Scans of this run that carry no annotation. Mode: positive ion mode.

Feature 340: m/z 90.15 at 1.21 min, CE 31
质荷比	相对强度
72.09	100
62.03	44
61.21	18
73.14	9
60.25	2

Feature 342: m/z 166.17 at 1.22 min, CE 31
质荷比	相对强度
148.94	100
120.19	6
124.22	5
166.16	4
123.33	4
149.98	3
138.18	2

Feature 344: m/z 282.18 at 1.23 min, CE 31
质荷比	相对强度
150.10	100
263.09	3

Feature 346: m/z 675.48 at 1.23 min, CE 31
质荷比	相对强度
586.25	100
656.09	100
349.33	95
603.35	84
486.98	74
574.51	73
612.72	64
657.82	56
372.32	52
478.84	47

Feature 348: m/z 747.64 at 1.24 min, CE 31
质荷比	相对强度
681.53	100
686.22	66
713.51	65
532.94	56
729.21	47
500.19	38
623.96	36
674.22	35
560.12	33
648.61	31

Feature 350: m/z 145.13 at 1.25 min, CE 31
质荷比	相对强度
85.12	100
127.05	27
86.14	4
103.09	3

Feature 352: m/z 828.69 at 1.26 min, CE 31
质荷比	相对强度
486.48	100
648.71	78
810.84	31
324.52	13
624.37	8
666.61	7
656.99	5
571.31	4
561.62	4
804.49	4

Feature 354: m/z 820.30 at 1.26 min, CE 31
质荷比	相对强度
730.06	100
648.70	78
739.38	72
801.39	61
484.27	53
711.55	40
771.47	38
658.06	37
770.23	37
738.52	37

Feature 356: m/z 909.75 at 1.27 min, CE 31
质荷比	相对强度
800.02	100
324.20	88
817.06	84
832.57	57
801.98	52
414.14	50
486.43	49
325.00	34
501.36	24
431.26	23

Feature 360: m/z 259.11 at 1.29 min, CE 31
质荷比	相对强度
127.08	100
110.12	28
130.07	17
242.13	7
241.07	6
169.04	4
223.04	4
205.07	3

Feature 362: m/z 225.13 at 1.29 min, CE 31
质荷比	相对强度
208.16	100

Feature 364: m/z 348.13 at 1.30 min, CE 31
质荷比	相对强度
136.06	100
330.12	21
119.09	6
137.14	4
268.17	3
331.17	2

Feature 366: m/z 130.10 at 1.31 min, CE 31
质荷比	相对强度
84.05	100
102.17	2

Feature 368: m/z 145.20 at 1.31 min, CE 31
质荷比	相对强度
85.12	100
127.07	41
86.09	6
103.09	5

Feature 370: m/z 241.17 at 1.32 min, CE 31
质荷比	相对强度
196.12	100
128.10	26
84.12	20
144.20	15
197.19	9
224.10	7
241.18	6
223.08	5
213.15	5
168.17	4

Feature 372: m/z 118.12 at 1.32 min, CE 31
质荷比	相对强度
72.10	100
100.08	4

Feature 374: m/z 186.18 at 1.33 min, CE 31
质荷比	相对强度
169.16	100
140.17	15
168.06	4

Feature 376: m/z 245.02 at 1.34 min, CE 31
质荷比	相对强度
113.17	100

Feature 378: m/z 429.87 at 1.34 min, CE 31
质荷比	相对强度
341.16	100
186.16	86
294.03	19
358.11	19
413.37	19
342.17	16
353.12	15
412.27	15
370.12	14
162.09	13

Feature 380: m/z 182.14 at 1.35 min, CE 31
质荷比	相对强度
165.05	100
136.11	24

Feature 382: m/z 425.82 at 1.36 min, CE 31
质荷比	相对强度
182.17	100
407.19	62
186.21	41
296.05	37
408.22	23
380.91	22
277.27	20
398.15	20
295.09	20
325.26	20

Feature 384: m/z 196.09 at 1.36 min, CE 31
质荷比	相对强度
178.03	100
196.06	27
164.05	6
179.12	5

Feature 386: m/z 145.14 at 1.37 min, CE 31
质荷比	相对强度
85.11	100
127.05	29
86.10	5
103.07	3

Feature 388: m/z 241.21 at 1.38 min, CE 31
质荷比	相对强度
196.11	100
128.13	31
84.11	22
144.11	16
197.13	12
241.15	9
213.23	7
223.14	4
98.19	4
168.13	3

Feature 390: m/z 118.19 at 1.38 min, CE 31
质荷比	相对强度
72.10	100
100.09	36

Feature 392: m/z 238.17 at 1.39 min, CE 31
质荷比	相对强度
220.13	100
194.13	18
221.20	7
192.14	6
178.13	3

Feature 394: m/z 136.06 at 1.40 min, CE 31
质荷比	相对强度
118.99	100
107.16	3
89.10	3

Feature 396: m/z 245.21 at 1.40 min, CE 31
质荷比	相对强度
175.11	100
157.11	95
214.12	88
115.18	32
158.12	25
215.22	10
172.13	9
176.15	8
203.14	8
139.18	7

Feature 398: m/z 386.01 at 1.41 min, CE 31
质荷比	相对强度
250.08	100
134.17	6
232.12	2

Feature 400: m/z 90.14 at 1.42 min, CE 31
质荷比	相对强度
72.15	100
62.19	27
61.47	19
73.13	8

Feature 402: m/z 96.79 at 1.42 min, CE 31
质荷比	相对强度
69.15	100
96.95	32
55.10	26
79.23	26
67.95	8
67.34	4
78.14	3
81.11	3
59.22	2

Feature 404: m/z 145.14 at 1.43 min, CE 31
质荷比	相对强度
85.10	100
127.06	39
86.10	6
103.08	5

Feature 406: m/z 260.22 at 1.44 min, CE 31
质荷比	相对强度
129.10	100
243.16	70
241.09	27
242.15	23
84.13	20
147.08	17
199.15	6
130.17	5
197.20	4
213.15	3

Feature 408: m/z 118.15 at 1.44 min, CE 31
质荷比	相对强度
72.24	100

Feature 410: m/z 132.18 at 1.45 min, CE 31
质荷比	相对强度
86.26	100

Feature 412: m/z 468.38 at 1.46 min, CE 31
质荷比	相对强度
430.93	100
382.39	81
373.39	81
459.44	65
416.74	50
317.87	25
417.39	18
421.96	18
408.13	15
428.89	14

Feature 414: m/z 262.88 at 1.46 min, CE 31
质荷比	相对强度
132.20	100
230.94	34
245.18	17
187.05	14
173.02	11
131.15	7
248.84	7
203.03	7
244.24	6
205.22	6

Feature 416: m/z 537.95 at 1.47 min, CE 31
质荷比	相对强度
245.00	100
406.90	32
528.95	14
406.25	12

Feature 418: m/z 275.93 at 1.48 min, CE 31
质荷比	相对强度
258.16	100
145.10	10

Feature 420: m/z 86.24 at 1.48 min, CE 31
质荷比	相对强度
69.14	100

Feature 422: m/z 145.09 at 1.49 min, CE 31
质荷比	相对强度
85.12	100
127.05	43
86.11	5
103.12	4

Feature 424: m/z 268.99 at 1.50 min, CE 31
质荷比	相对强度
137.19	100

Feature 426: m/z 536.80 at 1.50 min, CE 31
质荷比	相对强度
269.01	100
400.88	4
404.96	3

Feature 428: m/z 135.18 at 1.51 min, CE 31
质荷比	相对强度
89.11	100

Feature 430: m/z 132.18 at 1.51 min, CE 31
质荷比	相对强度
86.13	100

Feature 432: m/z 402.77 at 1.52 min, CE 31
质荷比	相对强度
271.03	100
385.17	50
329.19	46
316.07	32
269.15	23
271.98	20
374.23	18
358.04	17
257.15	14
384.01	14

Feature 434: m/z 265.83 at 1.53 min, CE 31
质荷比	相对强度
191.14	100
250.94	56
131.06	49
247.09	35
219.01	28
132.11	27
233.98	20
180.18	19
192.14	16
248.12	16

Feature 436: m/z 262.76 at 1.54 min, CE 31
质荷比	相对强度
231.00	100
204.18	62
132.11	62
245.16	58
216.06	44
244.10	44
187.06	37
217.05	31
218.98	31
149.19	30

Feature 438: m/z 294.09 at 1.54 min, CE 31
质荷比	相对强度
276.15	100

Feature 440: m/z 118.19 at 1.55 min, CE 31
质荷比	相对强度
72.11	100

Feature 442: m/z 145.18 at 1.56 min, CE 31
质荷比	相对强度
85.13	100
127.06	44
86.09	5
103.18	4
99.16	2

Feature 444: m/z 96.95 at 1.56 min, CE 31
质荷比	相对强度
79.20	100
69.11	93
55.22	26
96.99	24
56.28	10

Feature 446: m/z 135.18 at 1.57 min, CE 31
质荷比	相对强度
89.26	100

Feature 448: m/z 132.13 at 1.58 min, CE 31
质荷比	相对强度
86.15	100

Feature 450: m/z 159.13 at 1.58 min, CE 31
质荷比	相对强度
99.14	100
100.11	63
141.02	25
117.07	11

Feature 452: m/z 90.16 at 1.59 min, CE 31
质荷比	相对强度
72.11	100
61.92	64
73.17	9
60.88	6
90.17	4
59.11	2

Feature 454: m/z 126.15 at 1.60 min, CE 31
质荷比	相对强度
109.08	100

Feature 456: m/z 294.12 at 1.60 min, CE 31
质荷比	相对强度
276.11	100

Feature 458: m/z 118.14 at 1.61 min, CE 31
质荷比	相对强度
72.14	100

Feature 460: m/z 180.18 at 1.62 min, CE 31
质荷比	相对强度
137.10	100
180.16	59
163.06	56
134.15	44
135.14	39
162.06	37
138.15	31
133.11	30
110.09	23
165.13	14

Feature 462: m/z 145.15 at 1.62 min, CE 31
质荷比	相对强度
85.14	100
127.16	28
86.10	5
103.16	3

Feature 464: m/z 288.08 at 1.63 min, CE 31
质荷比	相对强度
270.17	100

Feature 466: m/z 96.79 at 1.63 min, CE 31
质荷比	相对强度
69.20	100
79.07	26
55.19	24
67.96	7
88.09	4

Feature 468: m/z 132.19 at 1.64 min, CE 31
质荷比	相对强度
86.17	100

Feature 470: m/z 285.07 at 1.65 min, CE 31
质荷比	相对强度
153.17	100

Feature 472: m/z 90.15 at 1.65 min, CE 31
质荷比	相对强度
72.12	100
62.08	51
61.37	26
73.10	23
60.20	14
90.15	3

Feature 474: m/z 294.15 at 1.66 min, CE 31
质荷比	相对强度
276.14	100
210.26	5

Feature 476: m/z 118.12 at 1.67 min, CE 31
质荷比	相对强度
72.25	100

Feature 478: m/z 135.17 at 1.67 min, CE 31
质荷比	相对强度
89.16	100

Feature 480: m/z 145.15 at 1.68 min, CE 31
质荷比	相对强度
85.14	100
127.15	40
86.13	6
103.19	5
98.10	3

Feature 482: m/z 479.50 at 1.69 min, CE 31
质荷比	相对强度
467.63	100
412.79	53
201.09	31
173.16	25
449.79	25
453.13	24
455.84	16
380.20	12
468.49	12
155.09	10

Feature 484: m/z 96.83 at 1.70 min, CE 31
质荷比	相对强度
69.12	100
79.15	51
55.22	31
97.08	19
67.21	13

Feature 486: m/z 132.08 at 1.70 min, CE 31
质荷比	相对强度
86.15	100

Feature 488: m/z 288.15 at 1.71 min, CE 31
质荷比	相对强度
270.15	100

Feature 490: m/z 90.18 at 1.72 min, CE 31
质荷比	相对强度
72.03	100
62.12	49
61.44	29
73.23	9

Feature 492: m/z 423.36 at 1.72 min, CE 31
质荷比	相对强度
207.10	100
234.99	73
136.10	42
405.57	22
404.93	18
271.26	17
406.22	13
280.23	12
236.06	11
208.15	11

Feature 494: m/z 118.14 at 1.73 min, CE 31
质荷比	相对强度
72.22	100

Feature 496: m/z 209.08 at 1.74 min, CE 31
质荷比	相对强度
192.05	100
163.12	3

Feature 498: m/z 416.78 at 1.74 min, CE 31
质荷比	相对强度
209.15	100
192.15	24
146.08	3

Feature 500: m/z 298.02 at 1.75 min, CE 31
质荷比	相对强度
152.21	100

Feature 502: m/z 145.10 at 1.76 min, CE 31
质荷比	相对强度
85.11	100
127.04	44
86.19	6
103.17	6

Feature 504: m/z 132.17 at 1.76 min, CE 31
质荷比	相对强度
86.25	100

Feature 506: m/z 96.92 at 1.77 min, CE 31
质荷比	相对强度
69.12	100
79.11	37
55.18	30
68.06	9
97.03	9
67.37	7
70.01	4

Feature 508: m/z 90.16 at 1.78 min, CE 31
质荷比	相对强度
72.11	100
62.07	46
61.29	19
73.19	7

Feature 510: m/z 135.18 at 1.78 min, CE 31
质荷比	相对强度
89.15	100

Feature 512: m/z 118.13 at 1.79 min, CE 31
质荷比	相对强度
72.16	100

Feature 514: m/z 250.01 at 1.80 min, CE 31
质荷比	相对强度
136.08	100
137.10	4
232.11	4

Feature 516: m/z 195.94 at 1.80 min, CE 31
质荷比	相对强度
178.05	100
163.91	65
138.21	20
179.09	11
89.05	10
133.08	10
177.09	8
154.20	6
151.16	4
70.17	3

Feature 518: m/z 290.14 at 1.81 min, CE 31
质荷比	相对强度
272.13	100
171.17	3

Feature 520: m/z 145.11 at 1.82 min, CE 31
质荷比	相对强度
85.11	100
127.05	45
86.11	6
103.17	5

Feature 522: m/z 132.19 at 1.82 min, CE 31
质荷比	相对强度
86.13	100

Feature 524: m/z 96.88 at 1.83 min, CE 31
质荷比	相对强度
69.18	100
55.27	62
79.10	27
56.13	27
87.59	16
97.18	13
68.27	9
70.22	3

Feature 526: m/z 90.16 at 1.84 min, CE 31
质荷比	相对强度
72.15	100
62.08	60
61.46	23
73.15	9
60.76	8

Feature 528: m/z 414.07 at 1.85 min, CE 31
质荷比	相对强度
277.88	100
260.04	33
242.09	24
224.15	15
137.16	14
200.13	7
218.13	4
130.06	3

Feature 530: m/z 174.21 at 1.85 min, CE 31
质荷比	相对强度
128.21	100
127.21	17
157.06	3

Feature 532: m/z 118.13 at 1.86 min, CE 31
质荷比	相对强度
72.23	100

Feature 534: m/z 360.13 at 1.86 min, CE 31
质荷比	相对强度
198.11	100
180.07	3

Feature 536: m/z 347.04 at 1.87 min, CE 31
质荷比	相对强度
174.29	100
128.22	4

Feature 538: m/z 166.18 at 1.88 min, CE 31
质荷比	相对强度
120.09	100
121.17	4
149.08	4

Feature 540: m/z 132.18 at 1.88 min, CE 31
质荷比	相对强度
86.10	100
103.16	3

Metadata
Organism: Rattus norvegicus
MS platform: Thermo Q Exactive Orbitrap
Material: brain tissue
Method: positive mode, reversed phase C18-PFP
Run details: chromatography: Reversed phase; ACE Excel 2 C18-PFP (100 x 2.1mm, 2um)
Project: Cocaine administration and withdrawal
